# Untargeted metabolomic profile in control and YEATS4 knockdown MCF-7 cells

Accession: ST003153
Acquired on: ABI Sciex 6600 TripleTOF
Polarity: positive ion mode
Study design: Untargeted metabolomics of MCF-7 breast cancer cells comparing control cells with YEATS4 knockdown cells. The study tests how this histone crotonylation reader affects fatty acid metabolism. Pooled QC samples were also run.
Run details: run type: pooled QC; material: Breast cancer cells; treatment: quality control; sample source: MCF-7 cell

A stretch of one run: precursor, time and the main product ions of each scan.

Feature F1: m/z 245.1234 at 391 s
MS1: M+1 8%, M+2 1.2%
BEGIN PEAKS
70.067/100
END PEAKS

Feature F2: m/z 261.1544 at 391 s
BEGIN PEAKS
70.067/100
215.144/9
END PEAKS

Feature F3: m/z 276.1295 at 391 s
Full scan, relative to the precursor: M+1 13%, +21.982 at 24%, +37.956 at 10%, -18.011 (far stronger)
BEGIN PEAKS
41.040/7
44.050/100
56.049/7
60.058/10
70.066/10
74.065/7
83.063/10
84.046/81
101.072/10
102.057/17
110.060/10
112.097/7
130.057/17
138.057/10
146.086/10
147.078/17
156.071/17
158.097/14
175.121/14
199.118/10
213.096/10
258.118/14
END PEAKS

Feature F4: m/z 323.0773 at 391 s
BEGIN PEAKS
70.066/35
76.042/7
81.036/100
84.049/10
85.041/13
92.020/7
96.047/7
110.059/7
112.043/10
126.062/13
127.055/10
129.070/13
130.052/51
131.049/49
144.064/10
151.870/10
177.038/78
181.066/17
231.053/17
286.818/10
288.076/10
296.812/54
END PEAKS

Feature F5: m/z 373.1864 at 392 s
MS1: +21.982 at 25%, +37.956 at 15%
BEGIN PEAKS
70.066/100
84.081/27
102.054/11
110.077/11
116.075/11
127.091/35
129.108/50
130.050/11
131.052/5
142.038/5
146.862/5
148.070/16
153.059/5
155.086/84
175.123/11
177.038/16
198.092/11
218.002/11
219.114/11
226.132/11
276.131/11
329.201/11
END PEAKS

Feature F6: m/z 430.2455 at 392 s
BEGIN PEAKS
70.066/5
81.046/5
84.084/7
116.075/5
122.075/100
123.079/49
129.105/59
130.054/5
155.086/7
156.061/42
157.070/22
179.054/12
186.129/62
244.178/7
279.154/7
291.075/7
297.168/22
300.124/12
301.128/49
308.106/10
309.108/10
413.150/10
END PEAKS

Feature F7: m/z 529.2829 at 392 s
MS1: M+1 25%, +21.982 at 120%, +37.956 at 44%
BEGIN PEAKS
70.067/26
122.074/6
129.105/6
143.087/13
156.066/6
169.109/13
186.133/9
214.123/6
219.110/6
240.149/6
299.146/6
301.132/9
309.113/6
311.182/13
316.165/100
316.660/6
354.228/6
368.026/6
387.202/16
430.178/17
446.745/9
529.278/17
END PEAKS

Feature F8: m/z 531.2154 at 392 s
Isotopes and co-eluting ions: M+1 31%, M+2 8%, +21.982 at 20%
BEGIN PEAKS
104.999/4
147.082/6
181.102/4
252.143/6
311.182/4
316.165/6
317.160/6
318.175/4
327.134/100
345.140/8
401.020/4
429.048/4
438.181/4
446.739/6
456.181/4
504.073/4
513.214/4
529.295/4
531.217/30
END PEAKS

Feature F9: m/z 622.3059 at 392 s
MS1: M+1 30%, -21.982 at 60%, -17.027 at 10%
BEGIN PEAKS
104.083/1
119.103/1
161.896/1
180.092/2
181.098/2
215.142/2
280.096/2
310.149/1
327.131/3
345.119/1
362.057/1
376.044/1
411.229/1
412.185/1
412.501/1
447.247/1
493.249/2
498.877/1
531.233/3
605.168/1
620.388/1
622.307/100
END PEAKS

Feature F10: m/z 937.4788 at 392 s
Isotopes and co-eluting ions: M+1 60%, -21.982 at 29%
BEGIN PEAKS
151.054/3
156.110/3
210.160/3
264.991/3
308.056/3
325.007/3
338.142/3
376.287/3
447.250/3
463.172/3
570.858/3
601.274/3
622.304/53
630.072/3
688.914/3
696.345/3
720.391/3
734.362/3
890.598/7
928.307/7
934.595/7
937.489/100
END PEAKS

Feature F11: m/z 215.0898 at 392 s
BEGIN PEAKS
41.043/17
42.036/8
56.048/17
68.053/17
70.070/25
71.068/8
72.046/8
81.046/34
82.055/17
84.046/52
98.073/17
98.980/25
108.045/42
116.072/17
118.064/25
122.075/62
123.083/100
132.058/17
154.053/17
155.055/25
156.066/17
195.077/17
END PEAKS

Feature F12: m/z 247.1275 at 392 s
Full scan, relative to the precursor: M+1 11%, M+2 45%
BEGIN PEAKS
70.066/100
71.070/27
72.074/10
84.049/4
116.072/4
136.066/10
END PEAKS

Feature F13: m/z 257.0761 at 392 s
BEGIN PEAKS
45.033/11
60.086/11
69.070/11
70.068/21
71.074/16
72.066/5
83.061/16
86.097/45
87.100/11
97.029/28
98.037/5
98.977/11
104.114/11
119.043/11
125.005/43
136.064/100
166.065/16
184.076/39
185.023/16
198.029/21
216.038/16
232.094/11
END PEAKS

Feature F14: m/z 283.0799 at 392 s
BEGIN PEAKS
78.968/50
86.099/50
99.062/50
121.074/100
123.068/50
128.069/100
135.110/50
136.063/100
156.970/50
179.018/43
179.984/50
184.093/43
185.817/43
186.859/43
192.852/43
194.959/43
196.127/43
196.998/43
198.021/43
210.189/50
266.191/50
280.863/50
END PEAKS

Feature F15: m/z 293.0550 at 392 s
BEGIN PEAKS
55.021/33
56.050/33
70.066/67
74.010/33
84.045/33
85.041/33
88.023/33
96.053/33
101.029/33
103.952/33
108.884/33
110.072/67
116.078/33
117.996/33
120.006/33
124.044/33
129.012/67
129.994/33
144.097/33
152.042/100
155.028/33
155.149/33
END PEAKS

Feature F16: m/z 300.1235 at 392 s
BEGIN PEAKS
62.948/9
70.067/100
76.066/9
81.076/9
84.054/9
86.063/9
89.057/9
95.086/17
97.109/9
98.070/9
102.055/9
110.074/9
115.056/9
116.070/9
122.074/17
135.096/9
136.064/9
138.105/9
151.109/9
156.108/9
191.780/17
203.112/57
END PEAKS

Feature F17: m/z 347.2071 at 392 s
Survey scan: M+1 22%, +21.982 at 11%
BEGIN PEAKS
84.084/28
102.062/10
115.038/10
116.073/10
129.103/100
130.054/10
133.890/5
139.089/5
142.035/5
147.121/5
152.035/5
153.111/5
154.111/5
155.081/5
156.073/5
156.970/5
157.102/5
158.090/5
183.990/10
218.162/10
240.138/10
276.177/10
END PEAKS

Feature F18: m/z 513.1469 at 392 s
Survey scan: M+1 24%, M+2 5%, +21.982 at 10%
BEGIN PEAKS
81.034/4
84.089/4
86.097/9
97.041/4
102.058/4
105.110/4
129.105/9
130.049/4
136.068/9
146.990/4
184.078/89
206.061/13
246.046/9
250.098/60
264.050/100
280.103/9
360.081/32
378.094/18
384.108/9
405.883/9
454.076/13
513.143/43
END PEAKS

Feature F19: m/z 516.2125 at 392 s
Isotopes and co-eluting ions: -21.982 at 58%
BEGIN PEAKS
45.019/5
70.043/5
72.069/5
117.986/5
118.088/5
136.064/9
143.015/5
156.108/5
169.065/9
179.045/5
180.097/19
184.087/5
226.126/5
245.114/5
250.114/5
263.244/9
264.038/9
286.045/5
331.167/5
415.163/9
498.240/9
516.214/100
END PEAKS

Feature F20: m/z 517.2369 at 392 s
BEGIN PEAKS
113.041/12
159.098/12
170.024/12
171.079/12
176.071/12
217.115/12
221.996/12
284.801/12
313.146/100
314.184/25
327.157/12
346.060/12
347.161/12
359.324/12
364.873/12
370.005/12
372.979/12
383.059/12
384.014/12
384.990/12
415.169/12
446.205/12
END PEAKS

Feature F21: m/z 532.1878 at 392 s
BEGIN PEAKS
55.020/27
67.101/13
88.040/13
89.003/13
143.020/54
161.029/13
165.817/13
169.018/13
191.088/13
317.028/13
319.166/13
324.116/13
327.141/40
328.134/54
329.221/27
372.922/13
380.982/13
401.028/27
403.085/27
514.105/27
517.211/27
532.186/100
END PEAKS

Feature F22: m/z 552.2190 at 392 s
BEGIN PEAKS
70.074/6
110.077/6
156.080/6
162.033/6
169.136/11
179.054/23
181.002/6
187.059/6
201.090/6
211.799/6
223.088/6
233.072/6
245.118/100
247.746/6
251.253/6
272.135/11
281.120/6
308.106/23
327.124/6
330.084/6
331.070/6
384.210/11
END PEAKS

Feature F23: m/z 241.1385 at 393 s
BEGIN PEAKS
54.989/6
70.066/3
71.950/6
77.001/3
84.091/3
95.064/6
95.969/3
96.075/9
98.977/100
107.046/3
109.082/28
110.050/3
111.056/3
124.094/3
125.078/6
126.106/6
140.009/3
149.077/3
150.066/3
153.073/6
170.103/9
241.141/6
END PEAKS

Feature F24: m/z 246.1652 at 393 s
BEGIN PEAKS
44.051/7
60.057/4
70.066/100
71.071/54
116.072/6
158.098/5
175.125/9
END PEAKS

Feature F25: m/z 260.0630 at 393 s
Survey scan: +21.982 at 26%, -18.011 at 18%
BEGIN PEAKS
42.034/7
46.067/4
57.034/7
60.045/7
70.067/35
71.068/10
84.045/4
86.098/4
88.043/70
97.077/6
98.986/100
104.110/11
106.118/4
116.075/6
173.028/7
212.108/4
END PEAKS

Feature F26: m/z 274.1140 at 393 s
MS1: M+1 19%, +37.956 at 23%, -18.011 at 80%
BEGIN PEAKS
42.034/15
70.066/7
76.044/7
83.065/7
84.045/100
86.099/15
88.043/15
99.058/81
102.059/19
104.111/22
107.060/7
121.031/7
125.004/19
127.056/11
130.058/15
145.066/25
153.066/19
167.990/7
181.064/7
184.078/7
196.079/7
199.080/11
END PEAKS

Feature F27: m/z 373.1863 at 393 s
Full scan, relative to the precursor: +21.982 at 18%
BEGIN PEAKS
70.068/55
84.082/26
86.097/7
101.071/7
102.059/7
116.078/11
127.086/23
129.106/100
130.053/11
148.065/18
155.088/37
171.992/7
181.096/11
191.095/7
198.131/7
199.086/7
209.102/11
218.002/11
219.107/11
226.125/11
227.111/7
240.142/11
END PEAKS

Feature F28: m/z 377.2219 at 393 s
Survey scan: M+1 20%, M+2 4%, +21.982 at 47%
BEGIN PEAKS
70.068/9
74.061/93
84.085/52
101.112/10
102.057/9
129.106/89
130.090/49
147.117/100
158.097/14
175.125/55
185.097/9
213.092/18
230.156/22
231.145/14
248.171/56
254.137/10
259.149/9
282.155/44
333.203/19
341.196/13
359.204/15
377.217/90
END PEAKS

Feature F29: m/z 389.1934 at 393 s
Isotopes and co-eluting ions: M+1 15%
BEGIN PEAKS
60.057/11
70.066/40
74.063/7
88.041/18
100.044/6
112.092/14
113.077/6
115.093/6
116.075/16
129.108/7
155.082/7
158.097/30
175.125/81
212.110/6
213.098/7
248.160/6
255.119/11
273.124/26
274.109/6
330.153/6
377.228/7
389.189/100
END PEAKS

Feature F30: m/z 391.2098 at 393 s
BEGIN PEAKS
60.046/23
70.067/28
112.088/16
115.091/9
116.073/8
130.065/12
149.028/13
158.097/27
175.123/42
199.076/5
202.129/3
210.101/3
227.124/7
228.112/3
245.134/30
262.164/5
338.160/9
349.193/6
355.185/5
356.169/4
373.191/18
391.210/100
END PEAKS

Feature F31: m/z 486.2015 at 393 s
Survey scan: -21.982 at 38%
BEGIN PEAKS
116.075/9
122.075/9
123.054/9
130.062/23
145.093/9
149.026/9
155.084/9
158.102/14
175.126/18
199.078/9
227.124/9
245.134/18
255.153/9
258.129/9
266.077/14
272.186/9
343.179/9
366.157/18
391.213/45
469.158/14
469.292/14
486.204/100
END PEAKS

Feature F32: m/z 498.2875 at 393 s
BEGIN PEAKS
67.988/28
70.067/14
112.088/14
129.070/14
156.082/14
185.093/14
201.140/28
213.131/28
239.129/14
257.759/14
285.280/14
286.157/100
286.911/14
303.187/14
304.176/14
322.047/14
352.080/14
358.187/14
383.204/28
401.230/28
429.056/28
486.204/42
END PEAKS

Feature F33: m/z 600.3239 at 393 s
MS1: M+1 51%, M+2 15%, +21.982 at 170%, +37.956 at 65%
BEGIN PEAKS
70.070/4
87.994/4
141.103/4
169.101/8
214.131/10
219.101/4
245.127/4
257.166/6
285.166/16
316.162/100
382.231/4
387.201/10
453.259/6
458.242/4
498.280/8
582.314/4
600.326/21
END PEAKS

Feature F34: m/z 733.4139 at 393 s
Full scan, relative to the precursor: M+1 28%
BEGIN PEAKS
86.102/25
88.010/25
151.983/25
169.087/25
214.088/25
270.841/25
298.155/25
316.170/100
368.234/25
387.201/50
426.040/25
426.890/25
431.204/25
452.556/25
467.683/25
476.179/25
506.280/25
512.382/25
541.292/25
561.011/25
600.337/50
635.328/50
END PEAKS

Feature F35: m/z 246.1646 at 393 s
BEGIN PEAKS
44.052/11
60.060/4
70.067/100
71.072/39
112.095/4
114.070/6
115.093/7
116.075/16
124.078/3
130.102/3
158.098/16
175.128/20
END PEAKS

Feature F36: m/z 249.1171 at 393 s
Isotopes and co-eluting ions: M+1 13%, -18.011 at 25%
BEGIN PEAKS
56.052/29
57.036/4
70.067/14
74.063/62
84.046/100
85.029/4
86.095/4
102.058/36
116.020/4
120.068/11
130.052/12
137.847/4
140.077/20
142.053/4
185.095/11
186.081/6
231.110/4
END PEAKS

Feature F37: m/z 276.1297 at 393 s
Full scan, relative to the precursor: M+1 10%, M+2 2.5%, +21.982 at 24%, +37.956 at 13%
BEGIN PEAKS
44.050/10
56.051/4
74.061/6
83.062/36
84.045/100
101.075/10
102.057/15
129.065/5
130.052/39
147.080/4
148.065/13
212.114/3
241.093/4
258.118/13
END PEAKS

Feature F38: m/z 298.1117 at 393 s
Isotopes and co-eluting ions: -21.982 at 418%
BEGIN PEAKS
56.050/13
61.011/26
83.063/13
84.046/100
98.975/13
101.072/26
102.057/26
104.110/13
110.078/13
123.057/39
124.006/26
130.057/26
136.061/52
151.049/39
152.038/66
169.067/39
180.097/26
193.111/39
239.133/26
253.090/39
281.085/26
298.111/26
END PEAKS

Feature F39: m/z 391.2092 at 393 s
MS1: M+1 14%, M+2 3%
BEGIN PEAKS
60.047/12
70.066/13
102.057/4
112.091/14
113.075/4
115.091/8
116.073/10
130.063/10
149.028/12
158.098/32
175.123/47
184.114/3
185.097/3
199.080/14
227.122/6
245.136/30
338.157/8
355.191/5
356.171/5
361.188/4
373.193/19
391.207/100
END PEAKS

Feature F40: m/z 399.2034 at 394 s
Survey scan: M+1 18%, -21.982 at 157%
BEGIN PEAKS
70.067/94
97.030/12
102.057/16
116.073/42
127.093/14
136.063/15
155.088/100
159.081/6
185.099/6
187.078/6
227.111/35
245.131/11
250.103/38
256.137/21
271.107/10
284.135/98
302.143/8
340.928/10
373.193/8
381.193/6
391.207/33
399.198/19
END PEAKS

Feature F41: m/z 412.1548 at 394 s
BEGIN PEAKS
68.050/17
70.067/44
72.084/17
76.022/17
84.049/17
114.058/17
116.073/17
122.087/17
127.091/17
130.055/26
136.077/52
142.036/35
152.075/44
155.084/35
162.031/17
192.107/26
216.089/100
234.103/35
237.129/26
245.070/35
284.137/44
291.080/26
END PEAKS

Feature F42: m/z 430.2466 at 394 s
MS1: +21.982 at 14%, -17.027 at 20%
BEGIN PEAKS
70.068/5
84.082/5
102.055/8
116.073/5
122.073/42
123.079/25
129.108/96
130.052/5
136.077/5
142.040/5
155.089/5
156.064/18
186.129/100
257.103/8
267.153/8
297.163/19
301.130/18
309.105/8
315.174/8
333.193/8
412.176/8
413.209/8
END PEAKS

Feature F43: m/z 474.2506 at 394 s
BEGIN PEAKS
46.068/10
70.067/53
74.061/32
116.076/32
129.105/100
144.072/10
147.117/21
157.070/10
186.135/21
199.120/21
230.167/21
255.122/21
263.155/21
264.145/21
279.146/21
301.122/21
317.263/21
323.188/32
327.149/21
387.160/21
400.741/32
430.166/21
END PEAKS

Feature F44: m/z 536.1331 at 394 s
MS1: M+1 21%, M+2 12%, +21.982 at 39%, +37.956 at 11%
BEGIN PEAKS
74.005/17
76.042/17
101.023/17
129.110/26
147.068/44
151.054/17
174.029/17
185.034/17
204.038/17
217.024/17
221.090/26
227.077/17
242.065/17
258.066/60
260.086/52
281.063/100
333.080/85
341.035/44
358.060/87
386.060/35
415.043/62
433.112/44
END PEAKS

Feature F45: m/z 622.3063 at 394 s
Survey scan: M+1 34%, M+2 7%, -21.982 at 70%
BEGIN PEAKS
51.070/1
121.986/1
130.053/1
143.883/1
151.059/1
185.046/1
210.898/1
227.790/1
240.040/1
248.835/1
258.046/1
260.088/1
262.082/1
281.061/1
284.052/1
285.722/1
285.829/1
299.068/1
493.255/5
502.058/1
620.380/1
622.314/100
END PEAKS

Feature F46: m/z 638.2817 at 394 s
BEGIN PEAKS
54.957/3
201.044/3
214.127/3
216.236/3
230.289/3
280.098/3
330.084/23
331.080/11
335.346/3
336.663/3
344.187/3
348.123/3
361.953/3
380.343/3
380.683/6
389.120/3
412.244/3
439.364/3
620.167/6
622.314/66
636.324/6
638.283/100
END PEAKS

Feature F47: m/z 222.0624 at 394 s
BEGIN PEAKS
87.047/5
97.003/5
98.981/100
END PEAKS

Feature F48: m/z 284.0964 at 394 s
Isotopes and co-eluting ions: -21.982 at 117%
BEGIN PEAKS
70.065/100
78.980/33
83.051/33
89.064/33
97.003/33
98.979/67
100.020/67
101.026/33
110.075/67
124.999/33
133.087/33
136.067/33
137.079/33
142.033/33
152.057/33
155.046/67
157.975/33
166.025/33
178.195/33
192.083/33
193.070/100
194.060/33
END PEAKS

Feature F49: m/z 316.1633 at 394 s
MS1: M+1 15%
BEGIN PEAKS
70.066/100
141.105/26
148.065/14
END PEAKS

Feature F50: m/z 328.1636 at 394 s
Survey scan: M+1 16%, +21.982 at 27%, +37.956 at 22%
BEGIN PEAKS
70.066/100
88.039/14
98.066/9
98.991/9
110.075/14
116.072/23
125.076/14
138.057/9
141.102/14
156.083/14
167.086/14
169.098/9
171.077/9
185.099/66
191.049/9
193.975/9
196.066/31
199.082/14
213.133/32
254.151/9
268.146/9
293.121/9
END PEAKS

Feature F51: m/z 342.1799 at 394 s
BEGIN PEAKS
70.066/100
84.047/4
97.029/4
102.055/7
110.074/19
116.078/11
181.100/11
185.093/4
199.114/33
209.098/4
213.128/9
227.107/17
244.140/4
245.123/19
END PEAKS

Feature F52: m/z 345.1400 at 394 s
BEGIN PEAKS
70.068/26
72.044/20
81.037/13
98.985/13
138.062/13
142.051/26
152.036/13
154.976/13
155.086/26
163.083/13
168.010/13
181.990/20
195.085/13
199.023/51
200.996/13
203.050/20
226.079/26
253.027/20
257.119/20
283.051/20
310.062/100
328.080/33
END PEAKS

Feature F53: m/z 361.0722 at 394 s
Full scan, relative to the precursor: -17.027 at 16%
BEGIN PEAKS
60.047/50
70.066/50
84.086/50
115.091/50
116.076/50
130.053/50
134.067/50
136.064/75
142.036/75
152.033/50
170.026/50
173.094/50
180.073/100
198.102/50
215.115/100
227.122/50
241.006/50
245.068/75
266.003/50
296.100/50
302.191/50
345.108/50
END PEAKS

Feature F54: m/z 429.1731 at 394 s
BEGIN PEAKS
81.046/8
122.075/100
156.062/27
179.046/7
233.069/4
256.106/4
291.077/4
300.123/31
308.098/11
366.141/5
412.136/4
429.179/63
END PEAKS

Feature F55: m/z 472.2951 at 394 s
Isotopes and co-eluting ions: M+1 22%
BEGIN PEAKS
70.066/26
84.085/9
122.076/14
129.105/100
130.089/9
147.117/18
183.154/73
211.151/14
226.134/18
244.140/45
245.123/9
262.148/79
264.056/9
300.140/9
326.186/26
339.179/14
344.200/14
357.188/9
372.149/9
375.238/18
429.176/24
454.295/9
END PEAKS

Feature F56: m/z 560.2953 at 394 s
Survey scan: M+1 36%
BEGIN PEAKS
70.066/25
86.098/50
129.108/50
130.082/25
136.067/75
141.098/25
148.060/25
179.050/25
183.154/25
186.095/50
226.127/50
243.113/50
262.157/50
286.159/50
326.186/50
342.180/50
348.091/100
368.209/50
385.248/50
413.226/75
472.301/100
542.276/50
END PEAKS

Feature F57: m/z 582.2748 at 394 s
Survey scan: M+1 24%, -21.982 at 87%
BEGIN PEAKS
70.041/33
74.005/33
130.973/33
143.124/33
174.014/67
245.043/33
246.041/33
250.098/33
255.818/33
258.134/33
276.072/67
306.088/67
308.103/33
314.176/33
330.081/33
348.091/33
358.959/33
370.016/33
373.079/33
453.115/67
520.135/67
560.316/100
END PEAKS

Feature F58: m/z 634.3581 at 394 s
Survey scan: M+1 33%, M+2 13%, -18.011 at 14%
BEGIN PEAKS
49.942/25
72.082/25
122.960/25
162.947/25
172.965/25
211.139/25
214.172/25
258.134/25
282.139/25
298.703/25
311.184/25
407.237/25
425.254/25
431.181/25
435.930/25
463.250/25
480.236/25
482.144/25
529.291/50
582.273/100
616.333/50
617.345/50
END PEAKS

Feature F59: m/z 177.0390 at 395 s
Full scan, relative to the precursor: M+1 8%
BEGIN PEAKS
41.043/5
55.021/6
56.053/6
70.067/86
71.071/100
72.087/6
74.027/26
75.004/6
76.042/6
78.004/6
85.044/32
87.068/6
88.041/13
92.016/6
113.083/13
114.080/19
118.054/5
119.089/5
121.037/13
122.033/5
127.915/6
134.098/19
END PEAKS

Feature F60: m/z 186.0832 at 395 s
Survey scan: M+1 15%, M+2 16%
BEGIN PEAKS
43.018/33
44.053/33
56.052/33
60.080/33
71.067/33
74.004/33
81.048/33
85.000/67
86.103/33
88.106/33
93.059/33
96.051/33
100.989/67
103.063/67
106.068/33
113.002/33
114.023/33
123.069/67
124.009/67
127.010/100
140.052/33
144.069/67
END PEAKS

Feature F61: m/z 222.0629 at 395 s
BEGIN PEAKS
98.977/100
153.868/4
158.091/4
END PEAKS

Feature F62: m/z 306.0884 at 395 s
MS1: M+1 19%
BEGIN PEAKS
56.049/17
58.067/4
74.062/100
76.043/11
84.047/53
85.041/32
92.020/10
102.058/4
112.040/12
113.036/7
129.070/3
130.053/47
131.049/22
159.081/22
160.007/5
169.067/7
177.038/47
181.068/16
185.048/8
186.031/3
231.053/4
288.076/3
END PEAKS

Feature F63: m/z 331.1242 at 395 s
BEGIN PEAKS
74.062/11
84.049/9
95.062/7
98.989/11
126.060/9
128.036/42
138.062/9
143.033/13
144.069/15
149.072/16
156.082/15
181.066/9
211.080/9
226.077/100
244.092/20
257.117/15
269.125/11
274.063/9
286.099/20
287.134/11
313.079/9
331.124/67
END PEAKS
